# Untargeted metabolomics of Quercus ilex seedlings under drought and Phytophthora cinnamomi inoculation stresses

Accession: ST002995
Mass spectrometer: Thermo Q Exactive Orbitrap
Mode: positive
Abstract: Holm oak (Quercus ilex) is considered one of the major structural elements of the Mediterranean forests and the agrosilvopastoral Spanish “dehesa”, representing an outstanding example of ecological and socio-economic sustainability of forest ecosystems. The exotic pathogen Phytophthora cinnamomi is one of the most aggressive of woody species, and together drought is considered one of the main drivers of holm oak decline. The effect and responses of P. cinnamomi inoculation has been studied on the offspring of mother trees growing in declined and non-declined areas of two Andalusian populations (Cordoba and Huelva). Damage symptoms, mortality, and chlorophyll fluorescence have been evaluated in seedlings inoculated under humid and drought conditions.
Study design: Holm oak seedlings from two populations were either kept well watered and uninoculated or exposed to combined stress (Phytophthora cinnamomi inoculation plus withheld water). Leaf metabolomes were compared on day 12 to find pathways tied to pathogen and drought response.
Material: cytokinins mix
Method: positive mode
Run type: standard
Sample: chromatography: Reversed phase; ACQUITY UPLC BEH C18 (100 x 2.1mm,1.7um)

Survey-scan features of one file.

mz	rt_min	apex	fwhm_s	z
273.1668	4.67	1.1e5	3	-
489.7899	4.67	9.6e4	6	-
149.0057	4.67	9.4e4	7	-
184.9294	4.67	9.2e4	11	-
228.2319	4.67	8.5e4	8	-
171.9917	4.67	8.4e4	6	-
118.9744	4.67	8.0e4	7	-
164.0338	4.67	7.9e4	7	-
207.0988	4.69	7.9e5	4	-
185.1172	4.69	4.0e5	4	-
139.1115	4.69	3.4e5	8	-
165.0912	4.69	1.3e5	31	-
178.9954	4.69	8.7e4	24	-
167.1064	4.70	5.3e5	9	-
121.1010	4.70	2.0e5	42	-
141.9831	4.70	1.0e5	23	-
210.0182	4.72	5.6e5	255	-
209.0804	4.72	1.5e5	15	-
107.0701	4.72	1.3e5	5	-
225.1482	4.72	8.3e4	7	-
149.0229	4.73	2.3e5	6	-
116.9900	4.73	1.7e5	20	-
283.1148	4.73	1.4e5	29	-
247.9376	4.73	9.5e4	11	-
138.0172	4.73	7.7e4	12	-
392.2871	4.74	1.4e5	208	-
306.1908	4.76	2.1e5	21	-
324.1590	4.76	1.9e5	8	-
183.0643	4.76	1.4e5	22	-
145.9658	4.76	1.1e5	31	-
133.1010	4.76	9.2e4	6	-
215.1249	4.77	4.0e5	10	-
245.9849	4.77	3.8e5	205	-
371.2270	4.78	6.9e5	4	-
271.1148	4.78	2.3e5	15	-
167.0705	4.78	1.1e5	11	-
218.0232	4.78	9.3e4	11	-
407.1882	4.80	2.8e5	3	-
160.9597	4.80	1.9e5	317	-
172.9522	4.80	1.1e5	19	-
234.9073	4.80	9.3e4	11	-
159.9691	4.80	8.9e4	13	-
201.9320	4.80	7.8e4	8	-
197.1172	4.81	1.2e5	35	-
211.0937	4.82	1.4e5	14	-
149.0057	4.82	1.0e5	7	-
185.9886	4.82	9.9e4	22	-
113.0707	4.82	9.3e4	20	-
191.0547	4.82	8.0e4	7	-
153.0336	4.84	1.2e6	304	-
294.1908	4.84	1.6e5	14	-
151.0752	4.84	1.4e5	145	-
133.9725	4.84	1.1e5	24	-
101.9395	4.84	1.0e5	18	-
283.2628	4.85	1.3e5	176	-
103.1309	4.85	1.1e5	21	-
158.0267	4.85	1.0e5	14	-
149.0171	4.85	9.6e4	11	-
81.0333	4.85	9.4e4	23	-
148.0967	4.85	8.2e4	6	-
250.9561	4.85	7.4e4	6	-
129.0908	4.86	4.6e5	5	-
169.0856	4.86	3.2e5	43	-
149.0230	4.86	2.7e5	6	-
190.9893	4.88	1.1e5	10	-
204.0077	4.88	7.6e4	6	-
334.2219	4.89	3.6e5	4	-
116.9901	4.89	1.9e5	16	-
163.9832	4.89	1.9e5	11	-
98.9873	4.89	1.6e5	16	-
195.0987	4.89	1.6e5	52	-
284.9065	4.89	9.8e4	41	-
126.0420	4.89	9.6e4	21	-
95.0853	4.91	1.0e5	31	-
137.9922	4.91	9.4e4	22	-
218.0232	4.91	9.2e4	5	-
255.2314	4.92	1.0e5	41	-
199.1690	4.92	9.6e4	32	-
247.9739	4.95	6.5e5	246	-
163.9708	4.95	2.4e5	49	-
183.0655	4.95	1.0e5	6	-
155.0289	4.95	8.8e4	17	-
100.9565	4.95	8.6e4	6	-
169.0859	4.96	2.1e5	144	-
162.9585	4.96	1.4e5	193	-
324.1589	4.96	9.3e4	5	-
225.1483	4.96	9.1e4	3	-
196.1541	4.96	8.8e4	11	-
143.9503	4.96	7.8e4	7	-
107.0701	4.97	1.0e5	15	-
168.0077	4.99	9.7e5	291	-
152.9469	4.99	8.7e4	6	-
489.7899	4.99	8.2e4	11	-
104.0704	5.00	1.0e5	44	-
216.9791	5.00	9.0e4	11	-
121.0282	5.00	8.6e4	6	-
163.9835	5.01	1.7e5	10	-
171.1014	5.01	1.1e5	27	-
158.0809	5.01	8.7e4	3	-
148.0966	5.01	8.6e4	6	-
239.0886	5.03	4.6e5	4	-
135.0385	5.03	9.3e4	17	-
432.2797	5.04	1.4e6	3	-
437.2351	5.04	1.1e6	3	-
262.1646	5.04	2.0e5	5	-
260.0006	5.04	1.2e5	38	-
165.0904	5.04	1.1e5	7	-
218.9843	5.04	8.3e4	15	-
187.1260	5.04	7.6e4	6	-
163.1114	5.07	1.1e5	57	-
326.1744	5.07	8.5e4	5	-
189.1482	5.08	1.3e5	23	-
107.0490	5.08	1.1e5	44	-
132.1017	5.08	1.0e5	35	-
149.0230	5.09	2.8e5	9	-
294.1909	5.09	1.6e5	15	-
220.0601	5.09	9.7e4	7	-
183.0622	5.11	1.6e5	14	-
188.1278	5.12	9.3e5	3	-
233.1856	5.12	4.8e5	3	-
142.1225	5.12	3.3e5	3	-
207.0986	5.12	1.3e5	27	-
427.4324	5.12	1.0e5	36	-
190.9888	5.12	9.7e4	24	-
430.8612	5.14	1.2e5	17	-
217.1907	5.15	7.6e5	5	-
109.1010	5.15	5.5e5	10	-
249.2169	5.15	4.0e5	6	-
210.0888	5.15	2.8e5	5	-
186.1485	5.15	2.2e5	7	-
204.0077	5.15	8.2e4	6	-
226.1409	5.16	1.4e6	6	1
187.1325	5.16	3.4e5	7	-
157.1697	5.16	1.6e5	6	-
199.1802	5.16	1.4e5	5	-
149.0057	5.16	1.3e5	23	-
153.9920	5.16	1.1e5	14	-
173.1170	5.16	1.1e5	52	-
118.9744	5.16	9.4e4	56	-
101.9395	5.16	8.9e4	6	-
197.0066	5.18	5.2e5	243	-
211.1297	5.18	1.6e5	24	-
155.0289	5.18	9.9e4	15	-
158.0268	5.18	8.6e4	6	-
301.1272	5.19	8.0e5	2	-
285.1305	5.19	1.3e5	7	-
159.0650	5.20	8.0e5	8	-
247.0121	5.20	8.2e4	14	-
241.0678	5.22	1.1e6	8	1
236.1125	5.22	4.5e5	8	-
264.1438	5.22	2.2e5	7	-
293.9342	5.22	1.2e5	15	-
137.9905	5.22	9.8e4	11	-
172.9522	5.22	8.2e4	5	-
214.9625	5.23	9.2e5	376	-
149.0229	5.23	2.7e5	5	-
111.0551	5.23	1.3e5	8	-
167.0704	5.23	1.1e5	22	-
240.9250	5.24	2.6e5	299	-
128.0191	5.24	8.7e4	6	-
476.3059	5.26	8.2e5	3	-
481.2613	5.26	5.9e5	3	-
199.1691	5.26	1.1e5	4	-
133.1010	5.26	8.8e4	14	-
107.0701	5.28	1.1e5	11	-
149.0228	5.30	2.6e5	6	-
120.9590	5.31	1.1e5	15	-
122.0598	5.31	8.5e4	9	-
223.0935	5.33	1.3e5	28	-
227.1277	5.34	1.1e5	30	-
218.0232	5.34	8.1e4	7	-
294.9195	5.35	2.0e5	241	-
182.1900	5.35	1.6e5	3	-
116.1068	5.35	9.2e4	9	-
489.7898	5.37	8.7e4	8	-
210.0069	5.37	8.6e4	8	-
100.9565	5.37	8.3e4	11	-
194.1174	5.38	9.1e5	209	-
238.9289	5.38	2.0e5	257	-
104.0703	5.38	9.4e4	17	-
147.0500	5.38	8.9e4	8	-
234.9075	5.38	8.5e4	10	-
149.0228	5.39	2.5e5	4	-
197.0026	5.39	1.7e5	111	-
285.1305	5.39	1.5e5	13	-
267.1199	5.39	1.2e5	9	-
187.1261	5.39	9.1e4	5	-
126.0420	5.39	8.7e4	6	-
116.9899	5.41	2.2e5	28	-
235.1689	5.41	1.4e5	225	-
149.0176	5.41	1.4e5	11	-
119.9866	5.42	1.4e6	317	-
147.0439	5.42	1.4e5	81	-
239.0885	5.42	1.1e5	5	-
171.9917	5.42	9.5e4	18	-
145.9658	5.42	8.8e4	12	-
197.0778	5.43	4.1e5	9	-
203.1275	5.43	1.6e5	10	-
171.1012	5.43	1.1e5	24	-
293.9342	5.43	1.1e5	10	-
